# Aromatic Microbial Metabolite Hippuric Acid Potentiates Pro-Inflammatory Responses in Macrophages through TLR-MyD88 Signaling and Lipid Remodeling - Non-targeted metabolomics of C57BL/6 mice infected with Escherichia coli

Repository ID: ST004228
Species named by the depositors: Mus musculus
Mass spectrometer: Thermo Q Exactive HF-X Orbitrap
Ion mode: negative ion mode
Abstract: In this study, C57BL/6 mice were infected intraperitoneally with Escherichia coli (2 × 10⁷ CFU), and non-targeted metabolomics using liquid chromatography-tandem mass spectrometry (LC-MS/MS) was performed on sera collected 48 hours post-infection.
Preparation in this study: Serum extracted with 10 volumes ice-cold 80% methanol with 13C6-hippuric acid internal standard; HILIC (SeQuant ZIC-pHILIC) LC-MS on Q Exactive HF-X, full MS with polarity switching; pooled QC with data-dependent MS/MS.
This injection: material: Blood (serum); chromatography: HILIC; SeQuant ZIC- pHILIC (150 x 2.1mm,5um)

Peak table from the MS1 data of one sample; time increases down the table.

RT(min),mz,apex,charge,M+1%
19.55,141.011,2.5e5,-,-
19.56,138.020,5.1e6,-,-
19.56,143.108,4.9e6,-,-
19.56,115.076,4.9e6,-,-
19.56,95.980,4.5e5,-,-
19.58,157.123,4.7e6,-,-
19.58,89.024,8.8e5,-,-
19.60,121.029,4.0e6,-,-
19.60,116.928,3.5e6,-,-
19.62,101.061,5.2e6,-,-
19.64,73.029,2.7e6,-,-
19.64,171.139,1.7e6,-,-
19.64,93.001,8.5e5,-,-
19.64,166.994,8.1e5,1,3
19.64,76.970,5.2e5,-,-
19.64,105.936,2.3e5,-,-
19.64,411.090,1.1e5,-,-
19.66,143.108,5.1e6,-,-
19.66,157.123,4.8e6,-,-
19.66,129.092,2.6e6,-,-
19.66,255.233,1.6e6,-,-
19.66,237.124,1.5e6,-,-
19.66,95.980,5.5e5,-,-
19.68,237.871,1.6e5,-,-
19.68,126.905,1.3e5,-,-
19.70,115.076,5.1e6,-,-
19.70,87.045,3.7e6,-,-
19.70,112.986,1.3e6,-,-
19.70,166.994,8.1e5,-,-
19.70,396.865,9.3e4,-,-
19.72,157.123,5.3e6,-,-
19.72,84.009,1.5e6,-,-
19.72,96.970,1.1e6,-,-
19.72,107.934,1.0e5,-,-
19.74,194.906,3.2e6,-,-
19.74,135.945,5.5e5,-,-
19.74,351.311,3.2e5,-,-
19.74,174.947,1.4e5,-,-
19.77,279.233,3.0e5,-,-
19.79,87.045,4.0e6,-,-
19.79,112.986,1.3e6,-,-
19.79,75.009,7.0e5,-,-
19.79,76.970,5.4e5,-,-
19.79,233.872,1.2e5,-,-
19.81,129.092,2.8e6,-,-
19.81,73.029,2.6e6,-,-
19.81,172.958,2.0e6,-,-
19.81,166.994,7.7e5,-,-
19.89,115.076,5.0e6,-,-
19.91,101.061,5.4e6,-,-
19.91,116.928,2.8e6,-,-
19.91,171.139,2.0e6,-,-
19.91,89.024,1.1e6,-,-
19.91,135.945,5.1e5,-,-
19.93,75.009,9.2e5,-,-
19.93,137.940,2.5e5,-,-
19.95,112.986,1.5e6,-,-
19.97,100.986,5.5e5,-,-
19.98,121.029,4.1e6,-,-
20.00,157.123,5.1e6,-,-
20.00,242.873,1.0e5,-,-
20.04,121.029,4.5e6,-,-
20.04,129.092,2.8e6,-,-
20.04,166.994,8.6e5,-,-
20.04,199.170,8.2e5,-,-
20.08,194.906,2.1e6,-,-
20.08,238.870,1.6e5,-,-
20.10,171.139,2.0e6,-,-
20.10,232.025,1.6e5,-,-
20.14,358.880,1.9e5,-,-
20.14,194.940,1.6e5,-,-
20.14,398.873,9.3e4,-,-
20.16,157.123,5.2e6,-,-
20.16,84.009,1.7e6,-,-
20.18,115.075,1.2e5,-,-
20.18,204.973,1.0e5,-,-
20.19,116.928,2.7e6,-,-
20.19,194.906,2.0e6,-,-
20.21,163.113,8.5e5,-,-
20.23,121.029,4.4e6,-,-
20.23,166.994,8.5e5,1,5
20.25,157.123,5.2e6,-,-
20.25,73.029,2.7e6,-,-
20.25,84.009,1.6e6,-,-
20.25,74.991,3.1e5,-,-
20.27,112.986,1.8e6,-,-
20.27,100.986,5.9e5,-,-
20.27,297.917,1.0e5,-,-
20.29,86.000,4.8e5,-,-
20.31,115.076,5.2e6,-,-
20.31,101.061,5.0e6,-,-
20.33,129.092,2.9e6,-,-
20.33,89.024,1.2e6,-,-
20.35,116.928,2.6e6,-,-
20.41,85.029,4.9e5,-,-
20.44,157.123,5.4e6,-,-
20.44,171.139,2.0e6,-,-
20.44,199.170,9.0e5,-,-
20.46,255.233,2.6e6,-,-
20.46,89.024,1.1e6,-,-
20.54,116.928,2.3e6,-,-
20.58,76.970,4.2e5,-,-
20.58,143.915,1.8e5,-,-
20.60,73.029,2.7e6,-,-
20.62,199.170,8.9e5,-,-
20.62,100.986,5.8e5,-,-
20.65,129.092,3.0e6,-,-
20.67,87.045,4.3e6,-,-
20.67,115.040,8.2e5,-,-
20.67,74.991,3.2e5,-,-
20.69,320.895,1.9e5,-,-
20.73,166.994,8.2e5,-,-
20.77,87.045,4.3e6,-,-
20.77,84.009,1.5e6,-,-
20.81,227.202,1.2e6,-,-
20.81,163.113,8.1e5,-,-
20.83,121.029,4.8e6,-,-
20.83,219.175,4.2e6,-,-
20.83,255.233,3.0e6,-,-
20.83,112.986,2.3e6,-,-
20.83,171.139,2.2e6,-,-
20.83,74.991,3.1e5,-,-
20.88,121.029,4.6e6,-,-
20.88,73.029,2.7e6,-,-
20.92,199.170,9.4e5,-,-
20.92,163.113,8.1e5,-,-
20.96,87.045,4.5e6,-,-
20.96,129.092,3.1e6,-,-
20.96,112.986,2.6e6,-,-
20.96,116.928,1.8e6,-,-
20.96,75.009,1.6e6,-,-
20.96,84.009,1.6e6,-,-
20.96,89.024,1.3e6,-,-
20.96,115.040,8.9e5,-,-
20.96,85.029,6.2e5,-,-
20.96,76.970,4.6e5,-,-
20.98,73.029,2.8e6,-,-
21.00,143.106,1.0e5,-,-
21.07,87.045,4.2e6,-,-
21.07,280.903,1.0e5,-,-
21.09,166.994,9.5e5,1,4
21.13,73.029,2.8e6,-,-
21.13,199.170,9.7e5,-,-
21.15,255.233,3.0e6,-,-
21.15,237.124,2.6e6,-,-
21.15,171.139,2.3e6,-,-
21.15,227.202,1.4e6,-,-
21.19,112.986,2.7e6,-,-
21.19,166.994,8.4e5,-,-
21.19,85.029,7.1e5,-,-
21.19,91.022,1.5e5,-,-
21.21,129.092,3.0e6,-,-
21.21,73.029,2.8e6,-,-
21.21,76.970,4.4e5,-,-
21.26,171.139,2.2e6,-,-
21.26,227.202,1.5e6,-,-
21.28,87.045,4.3e6,-,-
21.30,121.029,4.8e6,-,-
21.30,75.009,1.7e6,-,-
21.36,84.009,1.5e6,-,-
21.36,166.994,9.0e5,-,-
21.36,152.035,6.8e5,-,-
21.38,101.061,5.2e6,-,-
21.40,85.029,7.6e5,-,-
21.42,171.139,2.3e6,-,-
21.42,116.928,1.6e6,-,-
21.42,89.024,1.3e6,-,-
21.47,87.045,4.4e6,-,-
21.47,227.202,1.5e6,-,-
21.51,163.113,9.2e5,-,-
21.51,76.970,4.6e5,-,-
21.53,129.092,3.1e6,-,-
21.53,116.928,1.5e6,-,-
21.53,115.040,8.3e5,-,-
21.57,255.233,3.4e6,-,-
21.57,112.986,2.8e6,-,-
21.57,93.001,9.3e5,-,-
21.57,85.029,7.7e5,-,-
21.59,87.045,4.6e6,-,-
21.59,73.029,2.9e6,-,-
21.59,171.139,2.3e6,-,-
21.59,84.009,1.5e6,-,-
21.59,89.024,1.4e6,-,-
21.61,152.035,7.3e5,-,-
21.63,121.029,4.7e6,-,-
21.63,199.170,1.0e6,-,-
21.63,115.040,8.3e5,-,-
21.66,151.040,4.8e5,-,-
21.68,75.009,1.9e6,-,-
21.68,76.970,4.0e5,-,-
21.68,161.045,1.0e5,-,-
21.74,227.202,1.5e6,-,-
21.76,171.139,2.4e6,-,-
21.76,75.009,1.9e6,-,-
21.76,166.994,8.6e5,-,-
21.76,115.075,1.5e5,-,-
21.78,129.092,3.3e6,-,-
21.78,112.986,2.7e6,-,-
21.80,172.958,1.0e6,-,-
21.80,91.023,9.9e4,-,-
21.82,73.029,2.9e6,-,-
21.82,171.139,2.4e6,-,-
21.82,75.009,2.0e6,-,-
21.82,76.970,4.2e5,-,-
21.84,87.045,4.6e6,-,-
21.84,237.124,2.9e6,-,-
21.84,89.024,1.4e6,-,-
21.89,73.029,2.9e6,-,-
21.91,87.045,4.4e6,-,-
21.95,76.970,4.1e5,-,-
21.97,87.045,4.6e6,-,-
21.97,255.233,3.1e6,-,-
21.97,129.092,3.1e6,-,-
21.97,73.029,2.9e6,-,-
21.97,112.986,2.7e6,-,-
21.97,171.139,2.5e6,-,-
21.97,199.170,1.0e6,-,-
22.04,121.029,4.9e6,-,-
22.04,199.170,1.0e6,-,-
22.04,96.970,6.7e5,-,-
22.06,255.233,3.2e6,-,-
22.06,112.986,2.7e6,-,-
22.06,171.139,2.5e6,-,-
22.06,116.928,1.2e6,-,-
22.10,85.029,7.9e5,-,-
22.10,93.036,1.2e5,-,-
22.16,87.045,4.5e6,-,-
22.16,129.092,3.3e6,-,-
22.16,73.029,3.1e6,-,-
22.16,89.024,1.5e6,-,-
22.16,84.009,1.5e6,-,-
22.16,172.958,9.7e5,-,-
22.16,115.040,8.8e5,-,-
22.16,74.991,3.0e5,-,-
22.18,93.001,9.5e5,-,-
22.25,96.960,1.4e5,-,-
22.33,199.170,1.0e6,-,-
22.33,76.970,3.8e5,-,-
22.41,172.958,8.6e5,-,-
22.43,255.233,3.2e6,-,-
22.43,171.139,2.6e6,-,-
22.43,76.970,3.9e5,-,-
22.44,89.024,1.4e6,-,-
22.44,116.928,1.2e6,-,-
22.44,96.970,6.1e5,-,-
22.52,87.045,4.3e6,-,-
22.52,84.009,1.5e6,-,-
22.54,199.170,1.1e6,-,-
22.58,166.994,8.4e5,-,-
22.60,166.054,4.1e6,-,-
22.60,73.029,3.1e6,-,-
22.60,112.986,3.0e6,-,-
22.60,171.139,2.6e6,-,-
22.60,85.029,7.9e5,-,-
22.62,116.928,1.1e6,-,-
22.62,74.991,3.2e5,-,-
22.63,121.030,4.7e6,-,-
22.65,237.125,2.9e6,-,-
22.65,89.024,1.4e6,-,-
22.65,166.994,8.3e5,-,-
22.65,169.098,7.8e5,-,-
22.67,116.928,1.1e6,-,-
22.67,76.970,4.6e5,-,-
22.71,87.045,4.4e6,-,-
22.71,84.009,1.5e6,-,-
22.73,93.001,8.9e5,-,-
22.81,129.092,3.3e6,-,-
22.88,73.029,3.0e6,-,-
22.90,112.986,2.8e6,-,-
22.90,84.009,1.6e6,-,-
22.90,199.170,1.0e6,-,-
22.90,163.113,8.3e5,-,-
22.92,171.139,2.6e6,-,-
22.98,93.001,9.6e5,-,-
22.98,74.991,2.8e5,-,-
23.00,87.045,4.5e6,-,-
23.00,129.092,3.1e6,-,-
23.03,171.139,2.7e6,-,-
23.03,75.009,1.9e6,-,-
23.03,89.024,1.5e6,-,-
23.03,116.928,1.0e6,-,-
23.05,121.029,5.2e6,-,-
23.05,237.125,2.9e6,-,-
23.05,227.202,1.6e6,-,-
23.07,85.029,8.5e5,-,-
23.07,76.970,4.1e5,-,-
23.11,138.020,5.2e6,-,-
23.11,244.908,1.9e5,-,-
23.13,112.986,2.9e6,-,-
23.15,89.024,1.5e6,-,-
23.15,163.113,8.0e5,-,-
23.15,279.233,4.1e5,-,-
23.17,93.036,1.2e5,-,-
23.17,91.023,1.2e5,-,-
23.19,121.030,4.7e6,-,-
23.19,115.040,9.1e5,-,-
23.21,227.202,1.6e6,-,-
23.22,171.139,2.6e6,-,-
23.24,112.986,3.0e6,-,-
23.26,199.170,1.1e6,-,-
23.28,87.045,4.8e6,-,-
23.28,129.092,3.0e6,-,-
23.28,115.040,8.6e5,-,-
23.30,227.202,1.6e6,-,-
23.30,152.035,7.4e5,-,-
23.32,121.029,5.3e6,-,-
23.32,112.986,3.1e6,-,-
23.38,166.054,5.1e6,-,-
23.41,169.098,9.0e5,-,-
23.45,171.139,2.8e6,-,-
23.47,166.994,8.3e5,-,-
23.49,129.092,3.0e6,-,-
23.51,163.113,8.9e5,-,-
23.55,166.054,5.2e6,-,-
23.55,129.092,3.1e6,-,-
23.55,73.029,3.1e6,-,-
23.55,93.001,1.0e6,-,-
23.55,172.958,8.3e5,-,-
23.57,87.045,4.6e6,-,-
23.57,166.994,9.4e5,1,4
23.59,112.986,3.0e6,-,-
23.59,84.009,1.5e6,-,-
23.62,163.113,8.4e5,-,-
23.66,76.970,4.6e5,-,-
23.68,73.030,3.0e6,-,-
23.68,84.009,1.4e6,-,-
23.74,166.054,5.3e6,-,-
23.74,121.029,5.1e6,-,-
23.76,75.009,1.8e6,-,-
23.78,84.009,1.5e6,-,-
23.79,121.029,4.9e6,-,-
23.81,84.009,1.4e6,-,-
23.83,121.029,5.3e6,-,-
23.87,170.997,6.0e5,-,-
23.89,87.045,4.7e6,-,-
23.89,93.001,1.0e6,-,-
23.91,255.233,3.6e6,-,-
23.91,73.030,3.1e6,-,-
23.91,199.170,1.2e6,-,-
23.91,116.928,8.9e5,-,-
23.91,163.113,8.8e5,-,-
23.93,121.029,5.2e6,-,-
23.93,112.986,3.2e6,-,-
23.93,115.040,8.8e5,-,-
23.93,76.970,4.8e5,-,-
23.93,74.991,3.3e5,-,-
23.97,87.045,4.5e6,-,-
23.97,73.029,3.1e6,-,-
23.97,89.024,1.5e6,-,-
23.97,85.029,8.1e5,-,-
24.00,116.928,9.0e5,-,-
24.08,112.986,3.1e6,-,-
24.08,171.139,2.9e6,-,-
24.08,199.170,1.2e6,-,-
24.08,115.040,8.7e5,-,-
24.16,85.029,9.0e5,-,-
24.19,121.029,5.3e6,-,-
24.19,87.045,4.7e6,-,-
24.19,166.994,8.9e5,-,-
24.21,171.139,2.8e6,-,-
24.21,75.009,1.9e6,-,-
24.23,112.986,3.1e6,-,-
24.29,129.092,3.2e6,-,-
24.29,84.009,1.6e6,-,-
24.29,115.040,8.5e5,-,-
24.29,76.970,4.8e5,-,-
24.31,163.113,8.6e5,-,-
24.35,151.040,5.3e5,-,-
24.35,76.970,5.1e5,-,-
24.36,89.024,1.4e6,-,-
24.36,166.994,9.1e5,1,4
24.36,143.106,9.3e4,-,-
24.42,152.035,7.3e5,-,-
24.44,87.045,4.7e6,-,-
24.44,73.029,3.1e6,-,-
24.44,199.170,1.2e6,-,-
24.46,121.029,5.0e6,-,-
24.46,171.139,2.8e6,-,-
24.46,75.009,1.9e6,-,-
24.46,89.024,1.5e6,-,-
24.50,121.029,5.0e6,-,-
24.55,75.009,1.9e6,-,-
24.55,169.098,9.7e5,-,-
24.55,170.997,7.0e5,-,-
24.55,93.036,1.9e5,-,-
24.57,121.029,5.1e6,-,-
24.57,74.991,3.0e5,-,-
24.59,89.024,1.5e6,-,-
24.61,129.092,3.1e6,-,-
24.61,112.986,3.1e6,-,-
24.61,199.170,1.3e6,-,-
24.61,76.970,4.5e5,-,-
24.63,93.001,1.0e6,-,-
24.63,163.113,9.2e5,-,-
24.63,85.029,8.3e5,-,-
24.63,172.958,7.2e5,-,-
24.67,170.997,7.6e5,-,-
24.69,73.029,3.0e6,-,-
24.71,129.092,3.1e6,-,-
24.71,227.202,1.8e6,-,-
